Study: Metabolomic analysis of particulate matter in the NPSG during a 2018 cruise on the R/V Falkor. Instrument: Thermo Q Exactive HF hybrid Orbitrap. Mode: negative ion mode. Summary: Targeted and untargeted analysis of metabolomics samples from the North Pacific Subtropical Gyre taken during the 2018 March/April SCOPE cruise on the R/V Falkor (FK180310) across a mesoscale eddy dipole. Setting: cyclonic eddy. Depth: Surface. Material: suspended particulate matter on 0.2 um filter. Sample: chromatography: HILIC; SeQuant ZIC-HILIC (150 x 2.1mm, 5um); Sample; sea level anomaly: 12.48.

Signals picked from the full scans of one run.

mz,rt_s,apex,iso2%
305.977,558,1.9e5,-
358.980,558,1.9e5,-
624.995,558,1.9e5,-
353.988,558,1.8e5,-
499.657,558,1.7e5,-
436.488,558,1.7e5,-
693.337,558,1.6e5,-
488.493,558,1.6e5,-
411.984,558,1.5e5,44
498.991,558,1.3e5,-
569.995,558,1.2e5,-
466.984,558,1.1e5,-
176.952,558,1.1e5,-
781.010,558,9.7e4,-
492.487,558,9.6e4,-
658.001,558,8.5e4,-
329.483,559,6.4e5,-
108.919,559,4.1e5,-
694.002,559,2.3e5,102
836.675,559,2.3e5,-
382.486,559,2.0e5,-
838.673,559,1.9e5,-
595.498,559,1.7e5,-
252.974,559,1.4e5,-
570.993,559,1.2e5,-
352.989,559,1.1e5,-
640.999,559,9.4e4,-
487.494,559,9.3e4,-
802.006,559,9.1e4,-
434.491,559,8.9e4,-
659.998,559,8.8e4,-
692.005,559,8.6e4,-
301.983,559,5.9e5,-
328.485,559,5.2e5,-
838.007,559,4.8e5,42
303.980,559,4.7e5,-
248.979,559,4.5e5,-
354.986,559,4.3e5,-
106.922,559,4.2e5,-
409.987,559,3.1e5,-
331.480,559,2.8e5,-
694.668,559,2.5e5,-
622.998,559,2.5e5,-
623.997,559,2.5e5,-
596.497,559,2.4e5,-
383.485,559,2.3e5,-
597.495,559,2.2e5,-
696.665,559,1.8e5,-
516.991,559,1.7e5,-
435.489,559,1.4e5,-
437.487,559,1.4e5,-
542.494,559,1.3e5,-
594.500,559,1.3e5,-
697.331,559,1.2e5,30
621.001,559,1.2e5,-
571.992,559,1.1e5,-
599.492,559,1.1e5,-
659.332,559,1.1e5,-
302.981,559,1.1e5,-
678.998,559,1.1e5,-
500.322,559,1.1e5,-
730.003,559,9.9e4,-
676.336,559,9.4e4,-
834.679,559,8.9e4,-
355.985,560,4.8e5,-
695.334,560,2.9e5,-
489.492,560,2.5e5,-
622.000,560,2.0e5,-
491.489,560,1.8e5,-
598.494,560,1.7e5,-
785.004,560,1.6e5,52
498.325,560,1.6e5,-
384.483,560,1.3e5,-
834.014,560,1.2e5,-
544.492,560,1.1e5,-
543.493,560,1.1e5,-
438.485,560,1.0e5,-
496.995,560,9.0e4,-
497.660,561,1.5e5,-
692.671,561,1.4e5,-
784.338,561,8.3e4,-
836.010,562,3.1e5,-
128.998,562,2.6e5,-
783.007,562,1.5e5,-
514.994,562,9.4e4,-
660.664,562,9.3e4,-
600.491,562,8.6e4,-
130.995,563,1.8e5,-
408.988,563,1.6e5,-
332.479,563,1.5e5,-
513.996,563,1.0e5,-
545.490,563,8.6e4,-
178.949,564,1.4e5,-
63.991,564,1.2e5,-
197.808,566,5.0e5,-
106.040,567,7.1e5,-
541.496,567,8.5e4,-
148.863,570,7.1e5,-
150.860,570,9.6e4,-
199.805,571,5.5e5,-
240.790,575,1.1e5,-
159.905,576,2.1e5,-
189.880,576,1.8e5,-
204.857,576,1.1e5,-
292.073,576,1.0e5,-
188.879,577,6.9e5,-
186.882,577,5.6e5,-
212.862,577,2.3e5,-
312.909,577,1.9e5,-
192.874,577,1.1e5,-
252.942,577,1.1e5,-
206.846,578,7.1e5,74
170.913,578,6.7e5,-
190.877,578,3.0e5,-
214.859,578,3.0e5,44
172.910,578,2.2e5,-
320.732,578,1.9e5,-
187.883,578,1.5e5,-
138.920,578,1.0e5,-
321.733,578,8.7e4,-
191.877,578,8.6e4,-
204.848,579,5.0e5,-
171.914,579,1.8e5,-
210.840,579,1.4e5,-
116.917,579,1.0e5,-
202.860,579,1.0e5,-
184.894,580,3.0e5,68
169.917,580,1.8e5,-
228.904,580,1.6e5,-
226.907,580,1.4e5,-
246.871,580,9.4e4,-
115.920,580,8.9e4,-
60.982,581,2.2e5,-
169.833,582,3.2e5,-
110.933,582,2.6e5,-
60.869,582,1.9e5,-
195.810,582,1.6e5,-
134.894,582,1.4e5,-
162.838,582,1.2e5,-
199.805,582,8.8e4,-
152.947,583,5.7e5,-
136.862,583,3.6e5,-
167.836,583,3.4e5,-
170.833,583,3.3e5,-
151.950,583,2.1e5,-
168.836,583,2.0e5,-
197.807,583,1.9e5,-
172.830,583,1.8e5,-
168.924,583,1.8e5,-
171.831,583,1.7e5,-
61.027,583,1.6e5,-
74.961,583,1.5e5,-
98.973,583,1.2e5,-
166.927,583,3.4e5,-
257.939,583,1.8e5,-
208.941,583,1.7e5,-
120.954,583,1.0e5,-
154.944,583,9.7e4,-
210.938,584,1.5e5,-
247.082,584,8.6e4,-
60.983,585,6.9e5,-
206.075,585,2.0e5,-
96.953,585,1.5e5,-
61.998,585,9.8e4,-
83.993,585,8.9e4,-
201.077,586,1.8e5,-
155.058,586,1.7e5,-
60.983,587,6.9e5,-
135.982,587,9.1e4,-
156.000,588,2.4e5,-
125.899,588,2.3e5,-
198.078,588,1.3e5,-
153.948,588,1.0e5,-
60.870,589,4.0e5,-
224.918,589,9.9e4,-
61.001,590,6.3e5,-
92.024,590,4.7e5,-
68.013,590,4.1e5,-
82.029,590,4.0e5,-
65.013,590,4.0e5,-
148.051,590,3.5e5,-
136.051,590,3.3e5,-
163.062,590,3.2e5,-
121.051,590,3.1e5,-
128.031,590,3.0e5,-
219.087,590,3.0e5,-
65.997,590,3.0e5,-
122.035,590,3.0e5,-
157.051,590,2.9e5,-
66.009,590,2.7e5,-
171.067,590,2.7e5,-
124.051,590,2.5e5,-
150.066,590,2.4e5,-
187.061,590,2.3e5,-
107.024,590,2.3e5,-
95.024,590,2.0e5,-
173.082,590,2.0e5,-
93.008,590,1.7e5,-
108.019,590,1.6e5,-
186.078,590,1.6e5,-
99.019,590,1.5e5,-
138.066,590,1.4e5,-
147.067,590,1.3e5,-
149.046,590,1.2e5,-
90.009,590,1.1e5,-
157.997,590,9.2e4,-
291.145,590,8.9e4,-
190.073,590,8.7e4,-
249.098,591,1.2e5,-
146.072,591,9.6e4,-
94.913,592,1.2e5,-
60.975,592,9.4e4,-
127.039,593,2.9e5,-
140.918,593,8.9e4,-
273.098,594,1.0e5,-
142.916,594,1.0e5,-
111.044,595,1.1e5,-
187.097,596,1.6e5,-
153.019,596,9.5e4,-
289.130,597,1.8e5,-
127.050,597,1.7e5,-
317.161,597,9.8e4,-
116.928,597,9.5e4,-
168.015,598,1.8e5,-
227.416,598,1.5e5,-
61.009,598,1.1e5,-
111.019,598,8.6e4,-
128.034,599,1.3e5,-
263.114,599,1.2e5,-
289.042,599,8.3e4,-
152.970,600,9.9e4,-
275.114,600,9.8e4,-
113.060,600,9.0e4,-
136.051,601,2.6e5,-
171.067,601,2.3e5,-
110.035,601,1.9e5,-
123.055,601,1.6e5,-
184.007,601,1.1e5,-
137.035,601,1.0e5,-
91.029,602,3.7e5,-
130.040,602,3.0e5,-
120.056,602,2.8e5,-
92.024,602,2.8e5,-
231.087,602,2.3e5,-
71.013,602,2.1e5,-
144.056,602,1.4e5,-
146.071,602,1.0e5,-
143.034,602,8.9e4,-
203.092,603,2.1e5,-
375.119,603,1.7e5,-
243.124,603,1.5e5,-
185.041,603,1.0e5,-
83.993,604,8.4e4,-
123.901,604,6.0e5,-
389.126,604,5.8e5,-
115.003,604,5.8e5,-
60.870,604,4.3e5,-
377.086,604,2.6e5,-
233.103,604,1.9e5,-
61.027,604,1.9e5,-
61.036,604,1.8e5,-
127.896,604,1.0e5,-
341.109,605,7.1e5,-
165.019,605,4.1e5,-
60.974,605,1.3e5,-
154.946,605,9.6e4,-
117.003,605,9.3e4,-
352.146,606,2.5e5,-
61.009,606,1.2e5,-
219.051,606,9.7e4,-
363.079,606,9.0e4,-
388.123,606,8.5e4,-
99.044,607,2.7e5,-
60.957,607,2.2e5,-
259.119,607,2.1e5,-
391.124,607,1.7e5,-
245.103,607,1.2e5,-
161.081,609,2.6e5,-
237.124,609,9.4e4,-
229.108,610,8.3e4,-
90.009,611,8.8e4,-
185.154,612,1.0e5,-
61.017,613,3.2e5,-
117.055,613,8.3e4,-
317.161,613,1.2e5,-
217.108,614,1.4e5,-
97.040,614,8.9e4,-
60.967,615,6.4e5,-
61.017,615,4.5e5,-
121.028,615,4.2e5,-
143.070,615,3.4e5,-
122.035,615,1.5e5,-
60.973,615,1.2e5,-
249.098,615,9.1e4,-
61.027,616,2.1e5,-
217.072,616,1.3e5,-
135.944,616,9.4e4,-
60.974,617,8.5e4,-
116.927,618,9.1e4,-
135.982,618,8.6e4,-
94.913,619,2.4e5,-
96.911,619,2.1e5,-
111.055,619,1.4e5,-
333.156,619,1.3e5,-
114.019,619,1.2e5,-
136.076,619,8.9e4,-
159.066,620,4.4e5,-
80.011,620,1.3e5,-
203.056,620,1.1e5,-
307.140,620,1.0e5,-
130.040,621,4.4e5,-
121.051,621,4.3e5,-
171.067,621,4.3e5,-
157.051,621,4.2e5,-
133.051,621,4.1e5,-
175.061,621,3.5e5,-
163.062,621,3.5e5,-
186.078,621,2.6e5,-
65.013,621,2.3e5,-
162.067,621,2.2e5,-
95.024,621,2.1e5,-
147.067,621,1.9e5,-
93.008,621,1.7e5,-
137.035,621,1.6e5,-
61.004,621,1.5e5,-
121.040,621,1.5e5,-
146.071,621,1.5e5,-
155.071,621,1.1e5,-
115.075,622,4.0e5,-
95.979,622,2.9e5,-
65.997,622,2.0e5,-
83.049,622,1.4e5,-
61.037,622,1.2e5,-
113.060,622,1.0e5,-
168.004,622,1.0e5,-
271.119,623,9.2e4,-
96.008,624,1.1e5,-
273.099,624,9.1e4,-
247.082,624,8.8e4,-
201.113,625,1.5e5,-
157.086,625,1.1e5,-
60.870,626,4.4e5,-
85.028,626,3.6e5,-
134.960,626,3.0e5,-
96.976,626,1.9e5,-
158.008,626,9.6e4,-
237.124,627,9.5e4,-
89.023,628,1.7e5,-
174.940,628,1.3e5,-
152.970,628,1.1e5,-
60.979,628,1.0e5,-
129.018,629,6.9e5,-
60.982,630,6.5e5,-
227.413,630,1.6e5,-
148.051,631,5.7e5,-
163.062,631,4.3e5,-
171.067,631,3.7e5,-
118.040,631,3.3e5,-
150.066,631,3.1e5,-
66.009,631,2.8e5,-
108.019,631,1.8e5,-
149.046,631,1.6e5,-
172.062,631,1.2e5,-
119.024,631,9.5e4,-
216.089,631,9.2e4,-
134.035,632,3.3e5,-
105.045,632,2.4e5,-
138.066,632,1.4e5,-
117.055,632,8.4e4,-
135.970,633,3.0e5,-
171.102,633,1.4e5,-
146.035,633,9.9e4,-
89.013,633,9.0e4,-
76.969,634,6.4e5,-
60.967,634,4.4e5,-
256.236,634,2.4e5,-
190.073,634,1.0e5,-
113.023,634,9.4e4,-
190.974,635,4.7e5,-
60.967,636,4.4e5,-
277.130,636,2.7e5,-
116.933,636,1.5e5,-
61.004,636,1.3e5,-
125.899,637,2.7e5,-
217.108,637,1.2e5,-
291.145,637,9.6e4,-
317.161,637,9.3e4,-
133.984,638,5.6e5,-
61.027,638,2.1e5,-
333.156,638,1.2e5,-
134.981,639,6.7e5,-
94.963,639,1.2e5,-
60.974,640,1.4e5,-
346.056,640,1.4e5,-
174.048,640,9.1e4,-
65.013,641,6.3e5,-
92.024,641,5.8e5,-
136.051,641,4.3e5,-
82.029,641,4.2e5,-
82.040,641,4.1e5,-
